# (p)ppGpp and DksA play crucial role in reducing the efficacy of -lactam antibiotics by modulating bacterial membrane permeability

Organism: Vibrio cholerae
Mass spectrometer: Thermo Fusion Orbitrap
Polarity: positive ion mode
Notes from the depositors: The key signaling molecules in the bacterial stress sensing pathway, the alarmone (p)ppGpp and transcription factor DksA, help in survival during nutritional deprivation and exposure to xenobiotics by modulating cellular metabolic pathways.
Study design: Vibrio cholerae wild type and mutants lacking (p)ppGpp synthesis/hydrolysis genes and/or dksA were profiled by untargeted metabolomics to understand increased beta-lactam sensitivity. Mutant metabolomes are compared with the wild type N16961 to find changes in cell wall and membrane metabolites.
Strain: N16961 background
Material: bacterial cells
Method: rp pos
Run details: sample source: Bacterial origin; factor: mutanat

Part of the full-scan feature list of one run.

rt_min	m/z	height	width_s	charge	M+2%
10.15	715.4525	2.8e4	48	-	-
10.15	259.1904	2.3e4	18	-	-
10.15	801.4367	1.8e4	57	-	-
10.15	551.8936	1.8e4	14	2	-
10.15	792.4844	1.4e4	55	-	-
10.15	730.4746	1.3e4	46	2	-
10.15	259.2057	1.2e4	21	-	-
10.15	660.4598	1.1e4	41	-	-
10.15	349.1808	1.0e4	55	-	-
10.18	749.5226	2.7e4	37	-	-
10.18	785.4634	2.3e4	53	1	-
10.18	554.3714	1.5e4	18	-	-
10.18	434.3606	1.3e4	11	-	-
10.18	772.5182	1.3e4	62	-	-
10.18	202.0331	9.4e3	46	-	-
10.18	98.9843	7.5e3	11	-	-
10.18	713.4362	6.4e3	16	-	-
10.21	352.2483	2.1e4	7	-	-
10.21	532.3582	1.6e4	12	-	-
10.21	261.1852	1.4e4	14	-	-
10.21	366.3732	1.3e4	11	-	-
10.21	225.1839	1.1e4	55	-	-
10.21	715.0010	1.1e4	36	-	-
10.21	243.1955	1.0e4	20	-	-
10.24	575.3918	2.2e4	7	-	-
10.24	385.1343	2.1e4	7	-	-
10.24	317.2115	1.2e4	43	-	-
10.24	214.2166	1.2e4	12	-	-
10.24	794.5178	1.1e4	14	-	-
10.24	303.1956	1.0e4	53	-	-
10.24	527.4029	1.0e4	11	-	-
10.27	978.6444	3.0e4	7	-	-
10.27	449.3868	2.6e4	9	-	-
10.27	529.8806	2.3e4	14	2	-
10.27	714.5079	8.7e3	9	-	-
10.30	483.2719	2.5e4	27	-	-
10.30	315.1946	2.4e4	12	-	-
10.30	411.0938	1.8e4	5	-	-
10.30	389.1119	1.7e4	7	-	-
10.30	510.3452	1.6e4	12	-	-
10.30	797.5302	1.3e4	55	-	-
10.30	505.3896	1.2e4	11	-	-
10.30	560.4707	1.0e4	21	-	-
10.30	734.5329	8.6e3	18	-	-
10.33	256.2999	2.9e4	7	-	-
10.33	702.4680	2.7e4	16	1	-
10.33	745.4889	2.6e4	53	-	-
10.33	645.4492	2.4e4	36	-	-
10.33	408.3085	2.4e4	9	-	-
10.33	578.5233	2.1e4	53	-	-
10.33	289.2164	1.8e4	23	-	-
10.33	499.2689	1.5e4	7	-	-
10.33	488.3321	1.5e4	7	-	-
10.33	665.5325	1.4e4	41	-	-
10.33	247.2268	1.4e4	14	-	-
10.33	539.2616	1.4e4	9	-	-
10.33	519.4406	1.3e4	23	-	-
10.33	792.5745	1.2e4	34	-	-
10.33	775.5483	1.1e4	34	-	-
10.33	750.5369	9.8e3	32	-	-
10.33	731.4774	8.7e3	39	-	-
10.33	392.2877	8.6e3	46	-	-
10.33	908.5848	8.2e3	12	-	-
10.33	141.0910	7.8e3	21	-	-
10.33	120.0198	7.4e3	18	-	-
10.36	485.8544	3.0e4	11	2	-
10.36	357.2611	2.8e4	7	-	-
10.36	417.1393	2.7e4	11	-	-
10.36	313.2348	1.9e4	9	-	-
10.36	401.1669	1.9e4	11	-	-
10.36	694.5170	1.3e4	30	-	-
10.36	370.7579	1.2e4	30	-	-
10.36	273.1851	1.2e4	20	-	-
10.36	295.2258	1.2e4	7	-	-
10.36	737.9850	1.1e4	50	-	-
10.36	237.2213	1.1e4	16	-	-
10.36	660.5772	1.0e4	30	-	-
10.36	403.2000	1.0e4	9	-	-
10.36	288.1993	9.9e3	7	-	-
10.36	121.0165	9.5e3	53	-	-
10.36	667.4308	9.1e3	34	-	-
10.36	732.5174	9.1e3	44	-	-
10.36	483.3766	8.7e3	7	-	-
10.39	449.3603	3.0e4	16	1	-
10.39	401.2875	2.9e4	7	-	-
10.39	445.3136	2.7e4	9	-	-
10.39	484.3847	2.7e4	7	-	-
10.39	722.4878	2.1e4	37	-	-
10.39	440.3583	2.0e4	9	-	-
10.39	489.3399	1.9e4	9	-	-
10.39	603.5346	1.7e4	52	-	-
10.39	444.4050	1.4e4	21	-	-
10.39	359.7202	1.1e4	12	-	-
10.39	582.5090	1.1e4	30	-	-
10.39	497.2792	1.0e4	7	-	-
10.39	257.1900	9.8e3	50	-	-
10.39	339.2895	8.7e3	36	-	-
10.39	319.0332	7.0e3	25	-	-
10.42	528.4107	2.5e4	9	-	-
10.42	734.4706	2.5e4	55	1	-
